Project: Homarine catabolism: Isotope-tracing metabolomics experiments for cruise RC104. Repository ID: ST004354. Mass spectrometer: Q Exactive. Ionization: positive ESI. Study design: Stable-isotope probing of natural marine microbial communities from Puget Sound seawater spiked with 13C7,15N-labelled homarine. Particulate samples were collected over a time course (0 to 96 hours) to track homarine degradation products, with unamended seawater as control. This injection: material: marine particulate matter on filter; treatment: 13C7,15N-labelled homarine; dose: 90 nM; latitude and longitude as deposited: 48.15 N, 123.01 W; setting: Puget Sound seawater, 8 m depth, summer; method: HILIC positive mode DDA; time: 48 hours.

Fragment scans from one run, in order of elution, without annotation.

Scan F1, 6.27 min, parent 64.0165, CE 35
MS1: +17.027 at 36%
mz Int.
64.0189 1000
50.3247 556

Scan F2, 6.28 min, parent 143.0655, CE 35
mz Int.
143.0655 1000
100.0519 51
98.0727 31
99.0486 29
128.0466 23
99.0761 22
129.0500 16
99.0547 15
100.0580 11
101.0553 10
98.0790 9
128.0525 5

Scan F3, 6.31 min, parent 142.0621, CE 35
mz Int.
142.0622 1000
99.0486 48
98.0727 34
97.0693 26
127.0431 21
100.0519 18
128.0464 16
98.0453 15
99.0549 8
98.0790 6
98.0514 5

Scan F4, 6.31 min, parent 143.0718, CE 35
mz Int.
143.0718 1000
100.0519 143
98.0727 113
99.0761 93
99.0486 84
128.0467 52
98.0789 45
129.0501 42
99.0547 41
101.0553 30
100.0583 30
128.0529 25
99.0822 19

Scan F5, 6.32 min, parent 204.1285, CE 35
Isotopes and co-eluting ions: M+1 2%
mz Int.
146.0755 1000
59.0612 83

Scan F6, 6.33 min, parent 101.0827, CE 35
mz Int.
101.0827 1000
59.0610 6

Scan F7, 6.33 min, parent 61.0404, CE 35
mz Int.
61.0404 1000

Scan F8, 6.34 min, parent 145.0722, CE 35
mz Int.
145.0720 1000
101.0553 59
100.0794 44
101.0614 39
100.0855 31
102.0585 23
130.0531 22
130.0594 17
101.0826 8
131.0567 7
121.9664 7

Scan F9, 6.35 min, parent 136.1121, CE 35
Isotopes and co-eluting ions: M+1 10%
mz Int.
136.1121 1000
121.0889 20

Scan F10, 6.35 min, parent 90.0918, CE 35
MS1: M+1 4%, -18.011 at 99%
mz Int.
72.0815 1000
90.0919 701
70.0658 58

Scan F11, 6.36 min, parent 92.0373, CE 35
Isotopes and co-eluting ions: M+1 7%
mz Int.
52.0190 1000
65.0268 224
92.0375 170
67.0040 83
56.9820 77

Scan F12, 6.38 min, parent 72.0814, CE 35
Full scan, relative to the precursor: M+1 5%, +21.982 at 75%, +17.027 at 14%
mz Int.
72.0815 1000
55.0550 161
57.0581 55
70.0658 11
56.0502 9
53.0394 6

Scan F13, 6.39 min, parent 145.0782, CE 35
mz Int.
145.0787 1000
101.0554 98
100.0795 90
101.0616 89
100.0856 58
102.0587 53
130.0535 39
130.0597 33
101.0827 25
121.9666 13
131.0568 9

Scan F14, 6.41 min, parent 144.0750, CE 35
mz Int.
100.0520 1000
101.0553 987
99.0761 979
129.0501 572
100.0795 361
130.0535 284
102.0588 117

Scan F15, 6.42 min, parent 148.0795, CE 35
mz Int.
148.0797 1000
102.0586 81
101.0828 52
131.0565 15
133.0609 14
124.9677 8
130.0288 7
123.9646 6

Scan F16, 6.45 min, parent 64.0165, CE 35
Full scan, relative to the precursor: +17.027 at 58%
mz Int.
64.0189 1000
59.2885 482
61.8408 443

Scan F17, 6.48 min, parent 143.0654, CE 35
mz Int.
143.0654 1000
100.0519 39
98.0727 30
99.0760 24
99.0486 24
128.0465 18
98.0788 16
99.0547 14
129.0500 14
100.0580 13
101.0552 11
128.0527 8
99.0822 7

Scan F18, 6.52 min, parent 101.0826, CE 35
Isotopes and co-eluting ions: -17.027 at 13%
mz Int.
101.0827 1000
59.0611 8
74.0971 7

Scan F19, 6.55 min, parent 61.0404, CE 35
mz Int.
61.0404 1000
61.0615 5

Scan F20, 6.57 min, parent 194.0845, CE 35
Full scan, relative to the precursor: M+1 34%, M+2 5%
mz Int.
194.0847 1000
72.0815 644
123.0113 189
147.0805 129
135.0442 111
71.0737 74
141.0217 40
58.0659 32
59.0499 23
56.0503 12
148.1122 12
149.0596 12
70.0658 10
165.1026 9

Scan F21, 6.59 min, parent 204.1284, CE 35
mz Int.
146.0755 1000
59.0611 68
159.2017 18
186.1123 17
126.0898 15
70.9367 15
198.1545 14
112.9537 13
75.8889 13

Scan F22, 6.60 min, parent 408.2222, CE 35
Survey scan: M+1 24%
mz Int.
89.0603 1000
199.7719 776
305.3128 737
226.8939 706

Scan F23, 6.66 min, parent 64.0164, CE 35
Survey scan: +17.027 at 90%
mz Int.
64.0188 1000
56.8858 503
54.1707 474
52.6155 457

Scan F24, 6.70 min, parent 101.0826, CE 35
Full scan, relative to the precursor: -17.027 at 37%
mz Int.
101.0827 1000
59.0611 25
84.0815 11
74.0970 10
57.0527 8
84.0482 7

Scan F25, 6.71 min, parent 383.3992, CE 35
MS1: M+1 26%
mz Int.
193.1338 1000
217.8897 800
165.1393 204
313.1750 199
337.1242 165
195.8461 150
70.0631 149
269.8356 144
158.8066 143
79.1113 137
81.0176 137
82.9730 133

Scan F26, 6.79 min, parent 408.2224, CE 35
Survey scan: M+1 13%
mz Int.
195.1235 1000
245.1068 730
59.0825 639
75.8886 623
53.0581 604
375.7691 599
87.0954 586
210.2199 578
77.9191 569
85.0503 523

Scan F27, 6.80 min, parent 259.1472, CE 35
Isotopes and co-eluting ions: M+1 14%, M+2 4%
mz Int.
140.9591 1000
217.1589 344
114.0917 306
189.1639 172
213.1642 161
57.0706 147
231.1740 145
175.1115 124
161.0960 110
220.1512 106
203.1797 97
204.1228 97
120.1004 96
63.9297 95

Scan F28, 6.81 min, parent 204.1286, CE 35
mz Int.
146.0755 1000
59.0612 109
186.1124 33
144.1021 27
162.9294 26
170.0294 23
136.9501 20

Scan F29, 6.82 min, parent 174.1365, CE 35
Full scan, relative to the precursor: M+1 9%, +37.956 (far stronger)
mz Int.
128.1311 1000
127.1249 178
174.1367 93
100.0763 31
137.0869 22
127.0982 18
113.0871 16
114.0554 16
109.0924 15
127.1044 13
138.0932 13
157.1101 12
165.0087 11
146.0600 10

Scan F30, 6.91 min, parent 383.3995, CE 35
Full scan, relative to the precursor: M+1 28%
mz Int.
193.1337 1000
313.1760 333
128.9537 312
95.0861 211
226.8884 193
171.0243 172
51.0289 168
56.0258 165
117.1182 165
117.0829 165
54.9788 160

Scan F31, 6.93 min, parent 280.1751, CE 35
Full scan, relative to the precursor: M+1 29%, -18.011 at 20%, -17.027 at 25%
mz Int.
239.1391 1000
149.0230 590
120.0809 557
194.8181 518
128.8890 500
65.0505 459
262.1428 454
148.1291 451
69.0704 448
161.9164 427
133.9567 422
61.9939 403

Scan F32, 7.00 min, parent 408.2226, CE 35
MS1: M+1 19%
mz Int.
215.0611 1000
215.0745 669
301.9758 237
195.1228 214
301.2594 191
238.1495 187
61.0619 178
286.1312 177
220.1459 175
55.9922 171
91.8975 170
131.1674 170
125.0468 162

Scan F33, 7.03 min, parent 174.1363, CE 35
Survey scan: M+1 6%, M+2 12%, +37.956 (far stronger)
mz Int.
128.1312 1000
127.1249 157
174.1367 93
127.0986 23
129.1026 22
128.1071 21
58.0659 21
156.0653 21
114.0553 19
137.0872 17
100.0762 14
156.1749 13
98.9401 13
90.8993 13

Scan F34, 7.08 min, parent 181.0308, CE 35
mz Int.
153.0095 1000
134.9991 858
176.0255 555
158.0150 346
62.9826 216
181.0314 86
149.8101 52
84.9655 50
168.8220 48
63.9756 46
81.1121 45
91.8809 42

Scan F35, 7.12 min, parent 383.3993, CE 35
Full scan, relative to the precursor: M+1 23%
mz Int.
193.1338 1000
218.7751 641
313.1757 303
128.9538 201
224.7408 178
85.0188 175
365.2081 167
236.7565 156
60.8986 155
184.9702 150
75.0234 138

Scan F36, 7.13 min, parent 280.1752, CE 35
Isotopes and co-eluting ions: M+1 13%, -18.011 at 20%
mz Int.
150.0269 1000
239.1386 823
149.0235 678
96.0814 626
253.1992 537
149.1865 478
122.1398 474
82.9318 422

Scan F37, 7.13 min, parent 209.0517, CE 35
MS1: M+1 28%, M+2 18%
mz Int.
145.0093 1000
163.0195 956
168.0255 251
140.0041 207
191.0820 207
163.0136 187
82.8955 178
121.9932 177
102.0808 149

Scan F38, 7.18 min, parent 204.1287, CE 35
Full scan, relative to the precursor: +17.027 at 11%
mz Int.
136.9501 1000
146.0750 976
144.9276 963
168.1018 633
78.9563 450

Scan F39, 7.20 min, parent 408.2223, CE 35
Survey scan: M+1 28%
mz Int.
89.0602 1000
128.9538 835
217.1068 832
204.1051 689
103.8521 660
82.9049 623
91.0571 619
91.0156 598
75.8760 570

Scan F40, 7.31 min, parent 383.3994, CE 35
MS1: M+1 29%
mz Int.
193.1334 1000
218.7835 916
128.9539 364
358.1776 239
251.1080 205
139.9065 204
302.2333 192

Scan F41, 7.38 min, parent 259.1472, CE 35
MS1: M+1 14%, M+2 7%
mz Int.
212.9758 1000
235.9924 789
217.1591 589
156.1020 496
175.1120 478
189.1642 426
100.0423 359
256.0179 351

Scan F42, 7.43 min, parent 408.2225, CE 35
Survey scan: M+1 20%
mz Int.
215.0688 1000
380.0723 168
204.1761 112
363.1429 107
336.2433 106
70.9216 104
352.7881 103
159.0723 100
275.9089 99

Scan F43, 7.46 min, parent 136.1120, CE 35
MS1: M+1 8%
mz Int.
136.1121 1000
121.0887 20

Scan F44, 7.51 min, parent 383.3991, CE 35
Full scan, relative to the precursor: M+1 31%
mz Int.
215.1758 1000
193.1333 459
128.9534 149
313.1740 116
144.9274 115
195.9052 115
287.9587 110
299.8947 108
75.9048 107
260.0704 105
151.0388 96
59.0823 96
181.9916 90

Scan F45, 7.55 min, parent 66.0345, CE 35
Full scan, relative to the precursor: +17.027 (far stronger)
mz Int.
66.0345 1000

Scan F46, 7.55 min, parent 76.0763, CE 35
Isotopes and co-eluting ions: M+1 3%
mz Int.
59.0737 1000
58.0659 965
76.0763 720

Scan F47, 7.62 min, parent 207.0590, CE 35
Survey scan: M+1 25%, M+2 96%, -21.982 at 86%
mz Int.
184.0432 1000
207.0592 194
121.9731 171
143.0303 166
198.9713 109
118.8353 95
66.9434 89
180.1642 86
100.0247 83
67.0327 82
121.0112 79
201.0772 78

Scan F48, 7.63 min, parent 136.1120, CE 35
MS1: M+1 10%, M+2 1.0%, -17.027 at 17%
mz Int.
136.1121 1000
121.0889 21

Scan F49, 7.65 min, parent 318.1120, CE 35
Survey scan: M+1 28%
mz Int.
313.1066 1000
295.0960 696
290.0905 643
248.0434 336
254.0336 209
270.0648 203
128.9535 195
318.1121 183
272.0440 174
300.1444 160
230.0330 131
288.0741 126
294.9243 100
272.1492 80

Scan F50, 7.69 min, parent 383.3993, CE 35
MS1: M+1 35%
mz Int.
193.1336 1000
218.7833 914
313.1747 365
301.9958 266
365.2069 261
218.7726 250
193.7751 246
201.0132 221
132.1546 214

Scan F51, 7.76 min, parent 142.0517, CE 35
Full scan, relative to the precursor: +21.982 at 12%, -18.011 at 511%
mz Int.
96.0812 1000
136.9962 469
81.8695 407
96.0528 367
101.9448 363
79.0327 361
76.8809 337
51.0657 332

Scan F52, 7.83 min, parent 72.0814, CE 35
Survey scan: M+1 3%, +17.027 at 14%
mz Int.
72.0815 1000
55.0550 195
57.0581 68
56.0503 11
53.0393 6

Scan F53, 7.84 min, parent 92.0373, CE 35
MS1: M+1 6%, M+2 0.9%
mz Int.
52.0190 1000
65.0266 199
92.0375 136
74.0607 84

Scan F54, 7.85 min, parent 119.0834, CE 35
mz Int.
60.0771 1000
59.0737 558
59.0693 549
58.0659 456
59.0629 88

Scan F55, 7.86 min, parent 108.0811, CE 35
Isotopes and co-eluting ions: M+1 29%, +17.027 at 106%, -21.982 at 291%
mz Int.
108.0812 1000
80.0500 13
59.7883 11
105.4162 11
82.4675 11

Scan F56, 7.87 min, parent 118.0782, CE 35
mz Int.
59.0737 1000
58.0659 752

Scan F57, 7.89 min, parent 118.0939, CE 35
mz Int.
59.0737 1000
58.0659 654

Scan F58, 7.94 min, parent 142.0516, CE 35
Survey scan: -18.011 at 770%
mz Int.
98.0797 1000
96.0811 937
75.9111 546
97.0764 521

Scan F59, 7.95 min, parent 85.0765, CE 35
mz Int.
85.0766 1000
58.0659 217
68.0502 120

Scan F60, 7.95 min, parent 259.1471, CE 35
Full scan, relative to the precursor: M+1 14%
mz Int.
235.9919 1000
212.9765 858
57.0706 312
175.1121 284
231.1746 282
217.1585 224
130.0867 190
77.9722 188
154.0779 184

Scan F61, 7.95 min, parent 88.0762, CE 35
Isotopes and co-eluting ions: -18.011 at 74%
mz Int.
70.0659 1000
88.0763 818
71.0692 199
71.0499 69
53.0394 19
58.0659 15
82.9140 13

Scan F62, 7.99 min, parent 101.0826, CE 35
mz Int.
101.0827 1000
74.0971 75
84.0813 36
59.0611 36

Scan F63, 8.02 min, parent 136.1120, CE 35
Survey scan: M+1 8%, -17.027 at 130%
mz Int.
136.1121 1000
121.0887 19

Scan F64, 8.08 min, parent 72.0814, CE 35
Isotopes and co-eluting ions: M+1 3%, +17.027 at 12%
mz Int.
72.0815 1000
55.0550 185
57.0581 65
56.0503 7

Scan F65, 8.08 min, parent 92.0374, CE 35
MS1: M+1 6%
mz Int.
52.0190 1000
92.0374 185
65.0267 185
80.0665 77
78.0256 72

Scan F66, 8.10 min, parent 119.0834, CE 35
mz Int.
60.0770 1000
59.0692 671
59.0737 651
58.0659 457
60.0707 189
59.0629 98

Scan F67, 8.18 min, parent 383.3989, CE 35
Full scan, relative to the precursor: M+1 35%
mz Int.
193.1336 1000
365.2073 342
377.9026 329
62.0219 321
246.1620 311
62.0095 304
210.8154 302
66.9380 294
57.0458 291
77.9299 289
63.0529 265

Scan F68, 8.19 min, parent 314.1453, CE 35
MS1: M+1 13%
mz Int.
137.0459 1000
270.0242 276
128.9540 274
106.9244 161
175.0339 158
203.8506 150
202.9218 149
64.0745 135
154.0027 132

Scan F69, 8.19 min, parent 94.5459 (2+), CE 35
mz Int.
71.0298 1000
82.5377 309
80.0350 298
72.0286 263
71.5300 205
83.0379 76
81.0338 75
83.5365 65
80.5352 60
91.5428 52
62.0245 48
100.0248 40
118.0353 31
67.0549 21

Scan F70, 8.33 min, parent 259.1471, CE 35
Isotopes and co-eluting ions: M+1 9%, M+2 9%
mz Int.
212.9762 1000
235.9924 835
217.1589 314
221.1073 198
231.1746 160
221.0969 134
111.0701 115
248.3142 113

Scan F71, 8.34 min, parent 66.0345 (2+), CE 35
mz Int.
66.0346 1000
123.6673 28
67.9773 28
54.4213 26
74.5069 24
89.3343 24
67.7355 24
73.0603 23
51.0406 22
109.5618 22
55.4996 22
73.0146 22
57.4739 22
93.4455 22

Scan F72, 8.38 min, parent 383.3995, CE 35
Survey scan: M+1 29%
mz Int.
217.8914 1000
193.1334 693
217.8798 341
313.1752 298
379.7165 248
271.8693 220
81.0580 205
374.8065 197
365.2074 183

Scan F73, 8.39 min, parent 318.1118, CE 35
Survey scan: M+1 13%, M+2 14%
mz Int.
313.1064 1000
290.0904 796
295.0959 731
248.0437 389
318.1125 285
254.0334 253
270.0644 194
272.0439 186
288.0747 160
230.0335 137
272.0808 132
268.0491 103
294.9240 102
219.0172 95

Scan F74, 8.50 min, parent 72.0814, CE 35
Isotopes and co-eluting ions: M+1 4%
mz Int.
72.0815 1000
55.0550 168
57.0581 59
56.0503 7

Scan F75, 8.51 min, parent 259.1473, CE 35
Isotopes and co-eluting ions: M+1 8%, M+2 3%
mz Int.
212.9762 1000
235.9925 939
218.0944 404
231.1745 186
213.1638 169
241.1576 105
160.9017 103
184.1239 102
217.1591 100
189.1638 97
189.1286 89
155.0954 85
95.0860 84
216.2272 78

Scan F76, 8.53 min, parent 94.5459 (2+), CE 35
mz Int.
71.0299 1000
82.5378 302
72.0286 253
71.5301 244
80.0351 244
83.5366 83
81.0339 69
83.0381 68
80.5353 65
62.0246 44
100.0250 42
91.5431 30
118.0353 25
68.0502 18

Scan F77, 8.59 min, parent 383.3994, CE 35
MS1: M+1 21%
mz Int.
193.1335 1000
221.1051 832
271.7857 278
293.9645 267
106.9444 258

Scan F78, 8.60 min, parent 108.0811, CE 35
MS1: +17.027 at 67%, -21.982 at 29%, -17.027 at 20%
mz Int.
108.0812 1000
63.0360 9
56.9328 9

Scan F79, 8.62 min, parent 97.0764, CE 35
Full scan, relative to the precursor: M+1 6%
mz Int.
97.0765 1000
56.0502 31
70.0659 31
56.9655 23
79.0110 6
63.9135 6

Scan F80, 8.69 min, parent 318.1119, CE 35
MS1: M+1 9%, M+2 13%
mz Int.
313.1064 1000
295.0960 729
290.0905 727
248.0437 445
318.1123 317
254.0332 282
272.0798 190
270.0642 174
272.0435 172
288.0750 170
230.0330 133
219.0175 120
268.0491 116
294.9252 92

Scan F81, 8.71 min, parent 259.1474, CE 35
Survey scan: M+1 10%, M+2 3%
mz Int.
212.9760 1000
235.9920 762
217.1587 173
218.8125 167
212.8925 159
218.8248 147
231.1742 135
230.9027 130
235.9545 86
110.8957 85
135.1166 79
159.0013 75
245.8511 74
236.7794 73

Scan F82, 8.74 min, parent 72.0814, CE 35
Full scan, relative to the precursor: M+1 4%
mz Int.
72.0815 1000
55.0550 177
57.0581 66
56.0503 6

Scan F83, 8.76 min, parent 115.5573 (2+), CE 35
mz Int.
72.0815 1000
55.0551 110
70.0658 88
98.0969 83
92.9486 51
73.0848 39
74.9382 39
58.0659 18
59.0611 13
110.9594 13
199.9891 12
61.3541 12
98.0608 12
99.1401 12

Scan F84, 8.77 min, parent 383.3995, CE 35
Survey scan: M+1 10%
mz Int.
193.1337 1000
219.0747 615
219.0619 535
313.1743 264
210.2576 219
101.9186 219
275.7696 215
121.1012 203
95.9770 199
220.0197 195

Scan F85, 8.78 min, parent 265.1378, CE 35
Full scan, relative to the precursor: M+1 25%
mz Int.
127.0728 1000
139.0727 876
242.0334 77
238.9509 73
224.0229 70
226.8934 66
107.1279 64
56.0527 64
168.1881 61
194.9578 58
52.0382 55

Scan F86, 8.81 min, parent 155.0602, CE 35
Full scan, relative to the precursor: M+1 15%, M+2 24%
mz Int.
155.0604 1000
98.9846 36
109.1013 18
150.9759 16
60.0769 16
111.0386 14
137.0706 12
56.0473 11
129.0488 11
81.0704 10

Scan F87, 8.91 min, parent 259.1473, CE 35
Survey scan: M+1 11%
mz Int.
218.8199 1000
230.9025 987
212.8925 950
212.9761 585
217.1585 366
235.9923 346
254.0278 288
231.1736 276
73.0493 252
236.0166 228
162.1263 212
246.9186 211
126.8973 204
73.0032 203

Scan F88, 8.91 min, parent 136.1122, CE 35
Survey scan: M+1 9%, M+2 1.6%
mz Int.
136.1121 1000
121.0888 19

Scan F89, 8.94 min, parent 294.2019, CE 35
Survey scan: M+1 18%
mz Int.
236.1498 1000
221.1171 663
271.9628 466
224.9610 221
129.1022 221
152.1908 211
103.1285 209
271.7630 190

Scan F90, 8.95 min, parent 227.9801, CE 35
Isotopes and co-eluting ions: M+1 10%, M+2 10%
mz Int.
181.9483 1000
163.9378 355
204.9644 304
186.9538 133
104.9011 132
227.9802 56
141.0005 46
95.0860 37
215.1422 32
141.0480 29
145.9270 29
109.1015 26
170.0271 26
175.1484 25

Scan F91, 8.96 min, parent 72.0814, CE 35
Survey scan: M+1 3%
mz Int.
72.0814 1000
55.0550 150
57.0581 56
56.0502 5
